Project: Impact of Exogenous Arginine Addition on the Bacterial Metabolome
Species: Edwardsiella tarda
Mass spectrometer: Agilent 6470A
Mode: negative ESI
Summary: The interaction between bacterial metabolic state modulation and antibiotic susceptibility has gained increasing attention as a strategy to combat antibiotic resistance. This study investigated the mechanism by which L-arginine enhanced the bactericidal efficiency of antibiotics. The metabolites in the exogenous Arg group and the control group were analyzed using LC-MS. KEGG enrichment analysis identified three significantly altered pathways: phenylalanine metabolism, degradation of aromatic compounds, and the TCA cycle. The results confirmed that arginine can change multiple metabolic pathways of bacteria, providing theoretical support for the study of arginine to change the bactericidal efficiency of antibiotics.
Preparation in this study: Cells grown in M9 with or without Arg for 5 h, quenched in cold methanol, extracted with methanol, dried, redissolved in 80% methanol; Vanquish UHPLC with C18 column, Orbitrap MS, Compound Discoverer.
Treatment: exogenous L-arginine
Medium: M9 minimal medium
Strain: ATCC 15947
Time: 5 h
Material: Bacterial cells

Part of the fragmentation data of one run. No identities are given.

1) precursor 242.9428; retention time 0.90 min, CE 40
**VERY STRONG (above 50% of base peak)** 146.9598; 174.9547
**STRONG (15-50%)** 88.8842; 122.8933; 130.9426; 134.8644
**MEDIUM (4-15%)** 99.9246; 142.8745

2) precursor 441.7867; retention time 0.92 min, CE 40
**VERY STRONG (above 50% of base peak)** 99.9248; 103.9189; 127.1645; 144.9593; 283.8009; 328.1108; 406.2066

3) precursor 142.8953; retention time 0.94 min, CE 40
**VERY STRONG (above 50% of base peak)** 75.0075; 98.9056
**STRONG (15-50%)** 97.1219; 99.9241; 128.0102

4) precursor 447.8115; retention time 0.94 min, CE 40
**VERY STRONG (above 50% of base peak)** 99.9246; 215.8441; 224.8341; 401.8096
**STRONG (15-50%)** 79.9914; 94.0390; 108.8524; 110.1106; 142.1840; 199.8508; 236.1382; 339.3950; 383.3584; 435.8559

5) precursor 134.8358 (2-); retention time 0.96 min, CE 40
**VERY STRONG (above 50% of base peak)** 134.8645
**WEAK (below 4%)** 134.8391; 134.8958; 135.0289

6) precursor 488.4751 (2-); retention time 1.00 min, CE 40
**VERY STRONG (above 50% of base peak)** 218.4977
**STRONG (15-50%)** 92.9190; 99.9241; 134.0462; 146.9373
**MEDIUM (4-15%)** 78.9579; 92.9269; 107.6229; 121.2677; 124.8335; 164.8051; 180.9006; 184.2905; 190.9271; 216.9996; 237.9497; 247.8250; 308.3058; 527.2010; 918.2939

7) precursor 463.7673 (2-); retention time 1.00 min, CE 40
**VERY STRONG (above 50% of base peak)** 218.1046
**STRONG (15-50%)** 218.0779; 267.2334; 283.8020; 846.0296; 846.2085
**MEDIUM (4-15%)** 184.4572; 322.4222; 369.8010; 435.9713; 499.3271

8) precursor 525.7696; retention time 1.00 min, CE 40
**VERY STRONG (above 50% of base peak)** 103.9193; 120.0361; 284.1647; 288.8067; 307.8555; 407.9080
**STRONG (15-50%)** 513.3160

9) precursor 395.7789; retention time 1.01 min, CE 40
**VERY STRONG (above 50% of base peak)** 283.8012
**STRONG (15-50%)** 50.9276; 59.9959; 227.2015; 253.2758; 324.3777

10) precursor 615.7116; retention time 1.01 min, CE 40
**VERY STRONG (above 50% of base peak)** 81.1155; 128.0757; 217.7541; 224.8436; 230.8987; 425.3322; 456.5192; 512.4786

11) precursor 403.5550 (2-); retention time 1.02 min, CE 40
**VERY STRONG (above 50% of base peak)** 78.9578; 99.9245; 219.6431
**STRONG (15-50%)** 102.9478; 110.6505; 120.0443; 146.9382; 190.9265; 252.0300; 267.2329
**MEDIUM (4-15%)** 65.5639; 81.9520; 193.1385

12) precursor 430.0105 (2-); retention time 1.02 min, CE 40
**VERY STRONG (above 50% of base peak)** 78.9579
**STRONG (15-50%)** 218.4321; 218.4595
**MEDIUM (4-15%)** 99.9249; 433.4501; 564.0004; 781.0687
